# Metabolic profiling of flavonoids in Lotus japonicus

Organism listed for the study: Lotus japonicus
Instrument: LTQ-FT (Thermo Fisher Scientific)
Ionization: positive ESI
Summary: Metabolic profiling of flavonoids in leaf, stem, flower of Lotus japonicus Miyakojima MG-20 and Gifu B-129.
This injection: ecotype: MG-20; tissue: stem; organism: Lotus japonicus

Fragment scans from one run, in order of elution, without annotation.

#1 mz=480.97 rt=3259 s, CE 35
437.97 ... 27; 439.19 ... 18; 440.00 ... 100; 440.98 ... 16; 455.60 ... 4; 456.76 ... 5; 457.58 ... 14

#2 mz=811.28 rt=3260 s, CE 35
438.15 ... 8; 666.05 ... 10; 667.05 ... 5; 680.10 ... 53; 680.99 ... 12; 722.65 ... 11; 723.56 ... 4; 728.02 ... 4; 736.28 ... 74; 737.04 ... 100; 788.11 ... 23; 788.97 ... 8; 792.83 ... 5; 793.55 ... 10; 794.47 ... 3; 801.63 ... 12

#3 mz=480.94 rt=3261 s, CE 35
438.11 ... 54; 439.04 ... 11; 440.04 ... 100; 440.97 ... 11; 455.51 ... 8; 456.80 ... 3; 457.59 ... 11

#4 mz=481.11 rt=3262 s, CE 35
439.19 ... 20; 440.00 ... 100; 441.06 ... 15; 457.44 ... 19

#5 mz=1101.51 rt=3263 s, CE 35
339.24 ... 5; 485.32 ... 13; 486.29 ... 9; 504.29 ... 4; 536.32 ... 3; 607.34 ... 10; 632.31 ... 4; 647.34 ... 22; 648.36 ... 4; 665.27 ... 100; 666.37 ... 12; 745.36 ... 4; 834.39 ... 4; 859.34 ... 4; 891.38 ... 5; 892.36 ... 13; 1043.38 ... 36; 1044.44 ... 3; 1083.55 ... 23; 1084.56 ... 7

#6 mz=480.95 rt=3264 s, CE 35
438.04 ... 48; 439.03 ... 13; 439.99 ... 100; 441.08 ... 15; 455.66 ... 7; 456.79 ... 3; 457.60 ... 14

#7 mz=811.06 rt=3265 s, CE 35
308.31 ... 5; 438.11 ... 5; 665.92 ... 7; 666.61 ... 5; 679.78 ... 29; 680.54 ... 28; 681.62 ... 3; 722.67 ... 16; 723.49 ... 4; 727.74 ... 4; 728.64 ... 3; 736.60 ... 100; 737.47 ... 21; 788.10 ... 15; 788.82 ... 5; 793.19 ... 10; 794.11 ... 4; 802.15 ... 3

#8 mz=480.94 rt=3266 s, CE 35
438.05 ... 15; 439.05 ... 14; 439.99 ... 100; 440.98 ... 15; 456.71 ... 5; 457.62 ... 16

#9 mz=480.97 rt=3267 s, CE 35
438.05 ... 5; 439.06 ... 12; 440.02 ... 100; 440.96 ... 16; 457.50 ... 15

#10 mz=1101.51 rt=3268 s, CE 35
339.32 ... 5; 485.22 ... 12; 486.26 ... 11; 504.35 ... 5; 514.26 ... 4; 536.12 ... 4; 607.28 ... 13; 608.33 ... 4; 632.35 ... 5; 647.26 ... 21; 648.37 ... 8; 665.27 ... 100; 666.22 ... 29; 745.30 ... 3; 834.13 ... 6; 859.42 ... 4; 891.49 ... 6; 892.38 ... 14; 1043.43 ... 42; 1044.50 ... 15; 1083.59 ... 22; 1084.71 ... 10

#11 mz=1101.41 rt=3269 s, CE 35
339.19 ... 6; 357.38 ... 4; 485.38 ... 12; 486.25 ... 8; 504.42 ... 4; 514.36 ... 3; 598.27 ... 4; 607.36 ... 5; 647.19 ... 16; 648.38 ... 11; 665.24 ... 100; 666.28 ... 29; 834.25 ... 8; 841.55 ... 6; 842.68 ... 7; 859.38 ... 6; 892.20 ... 15; 1043.37 ... 41; 1044.29 ... 8; 1074.53 ... 3; 1083.48 ... 19; 1084.73 ... 13

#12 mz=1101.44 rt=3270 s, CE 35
339.17 ... 5; 391.38 ... 3; 485.32 ... 14; 486.26 ... 10; 504.26 ... 3; 607.29 ... 10; 632.23 ... 4; 647.32 ... 22; 648.41 ... 6; 665.25 ... 100; 666.30 ... 19; 745.28 ... 4; 834.33 ... 4; 859.33 ... 3; 891.69 ... 6; 892.41 ... 12; 1043.37 ... 33; 1044.35 ... 5; 1083.49 ... 21; 1084.59 ... 9

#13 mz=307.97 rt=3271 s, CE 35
175.01 ... 10; 180.06 ... 5; 202.00 ... 36; 203.05 ... 4; 208.05 ... 9; 209.14 ... 12; 238.02 ... 4; 244.07 ... 95; 245.11 ... 23; 265.95 ... 72; 266.91 ... 18; 280.02 ... 100; 281.09 ... 13

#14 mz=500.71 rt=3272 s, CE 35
342.81 ... 38; 343.89 ... 23; 344.90 ... 77; 345.74 ... 72; 346.78 ... 79; 347.80 ... 34; 379.47 ... 20; 387.00 ... 22; 396.06 ... 20; 441.02 ... 18; 441.97 ... 29; 452.90 ... 100; 454.53 ... 23; 456.48 ... 49; 457.81 ... 27; 458.73 ... 22; 481.43 ... 21; 482.90 ... 20; 485.86 ... 35; 486.74 ... 23; 490.00 ... 21; 491.01 ... 61

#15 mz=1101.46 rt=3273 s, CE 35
339.37 ... 4; 485.36 ... 14; 486.32 ... 8; 504.27 ... 4; 607.33 ... 9; 632.39 ... 5; 647.35 ... 20; 648.38 ... 4; 665.32 ... 100; 666.35 ... 10; 745.41 ... 4; 834.42 ... 4; 859.46 ... 3; 891.38 ... 5; 892.37 ... 14; 988.49 ... 3; 1043.38 ... 37; 1083.58 ... 25; 1084.59 ... 7

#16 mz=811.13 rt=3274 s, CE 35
437.97 ... 6; 456.30 ... 4; 666.17 ... 9; 680.06 ... 48; 681.06 ... 10; 722.69 ... 12; 727.68 ... 6; 736.62 ... 100; 737.47 ... 20; 788.07 ... 18; 789.02 ... 7; 793.09 ... 6; 793.79 ... 4; 801.70 ... 5

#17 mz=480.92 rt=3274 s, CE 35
438.03 ... 22; 438.97 ... 12; 439.98 ... 100; 440.97 ... 15; 455.66 ... 5; 456.75 ... 5; 457.55 ... 16; 458.78 ... 3

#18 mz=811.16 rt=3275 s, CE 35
438.03 ... 6; 665.85 ... 7; 666.65 ... 5; 680.10 ... 49; 681.08 ... 8; 722.65 ... 10; 728.08 ... 4; 736.58 ... 100; 737.52 ... 18; 788.09 ... 16; 789.02 ... 5; 792.87 ... 4; 793.63 ... 6; 801.73 ... 6

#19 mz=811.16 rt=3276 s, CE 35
308.32 ... 5; 438.03 ... 9; 439.26 ... 3; 456.34 ... 4; 538.31 ... 4; 666.05 ... 15; 671.36 ... 5; 680.08 ... 86; 681.06 ... 15; 722.67 ... 19; 723.73 ... 3; 728.03 ... 13; 736.34 ... 100; 737.04 ... 95; 737.95 ... 8; 738.65 ... 3; 788.09 ... 27; 789.17 ... 5; 793.19 ... 11; 794.06 ... 5; 801.78 ... 10

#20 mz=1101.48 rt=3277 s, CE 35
339.21 ... 5; 485.28 ... 12; 486.26 ... 9; 504.22 ... 3; 607.28 ... 9; 632.34 ... 4; 647.32 ... 19; 648.36 ... 6; 665.28 ... 100; 666.36 ... 16; 745.32 ... 3; 834.47 ... 4; 859.49 ... 3; 891.42 ... 5; 892.34 ... 14; 1043.42 ... 38; 1044.42 ... 4; 1083.56 ... 20; 1084.58 ... 11

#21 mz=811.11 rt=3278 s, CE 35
308.40 ... 6; 438.11 ... 5; 439.29 ... 3; 510.24 ... 4; 612.46 ... 5; 666.21 ... 9; 666.84 ... 6; 671.75 ... 7; 680.10 ... 46; 680.85 ... 14; 722.59 ... 25; 723.56 ... 8; 724.39 ... 4; 727.70 ... 13; 728.48 ... 7; 736.23 ... 48; 737.09 ... 100; 737.83 ... 5; 764.06 ... 3; 788.39 ... 18; 793.41 ... 23; 808.31 ... 4

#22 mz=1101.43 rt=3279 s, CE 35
339.33 ... 7; 372.34 ... 4; 485.33 ... 13; 486.30 ... 7; 504.39 ... 3; 607.30 ... 7; 647.28 ... 22; 648.39 ... 7; 665.26 ... 100; 666.41 ... 26; 745.45 ... 3; 834.51 ... 4; 841.58 ... 3; 874.97 ... 3; 891.37 ... 4; 892.36 ... 11; 1043.40 ... 29; 1044.42 ... 10; 1083.57 ... 22; 1084.72 ... 10

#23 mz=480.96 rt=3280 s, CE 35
438.06 ... 50; 439.07 ... 12; 440.06 ... 100; 440.97 ... 16; 455.68 ... 6; 457.51 ... 15

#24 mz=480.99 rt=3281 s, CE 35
438.10 ... 3; 439.22 ... 18; 439.99 ... 100; 441.06 ... 16; 456.85 ... 3; 457.55 ... 18

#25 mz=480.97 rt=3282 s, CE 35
437.94 ... 6; 439.09 ... 15; 439.98 ... 100; 441.07 ... 18; 456.73 ... 5; 457.53 ... 16

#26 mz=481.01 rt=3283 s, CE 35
438.98 ... 13; 439.94 ... 100; 440.92 ... 18; 456.97 ... 8; 457.68 ... 12

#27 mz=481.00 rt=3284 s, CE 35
438.23 ... 100; 439.39 ... 25; 440.12 ... 98; 440.97 ... 3; 455.64 ... 12; 457.39 ... 21

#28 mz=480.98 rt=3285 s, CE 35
438.22 ... 100; 439.36 ... 24; 440.12 ... 100; 441.05 ... 4; 455.09 ... 4; 455.75 ... 10; 456.94 ... 8; 457.63 ... 14

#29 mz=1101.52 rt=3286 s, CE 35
339.19 ... 5; 391.32 ... 3; 485.36 ... 10; 486.17 ... 8; 607.25 ... 9; 608.36 ... 4; 632.27 ... 5; 647.22 ... 15; 648.27 ... 6; 665.31 ... 100; 666.30 ... 27; 745.13 ... 4; 834.24 ... 8; 891.76 ... 7; 892.42 ... 12; 1043.34 ... 36; 1044.50 ... 13; 1083.49 ... 14; 1084.53 ... 12

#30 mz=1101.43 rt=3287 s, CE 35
339.20 ... 5; 485.31 ... 11; 486.28 ... 8; 504.41 ... 4; 598.29 ... 3; 607.28 ... 9; 632.36 ... 5; 647.28 ... 19; 648.34 ... 5; 665.26 ... 100; 666.25 ... 13; 745.29 ... 3; 834.39 ... 4; 859.50 ... 3; 891.34 ... 4; 892.35 ... 12; 1043.37 ... 30; 1044.53 ... 4; 1083.51 ... 23; 1084.59 ... 9
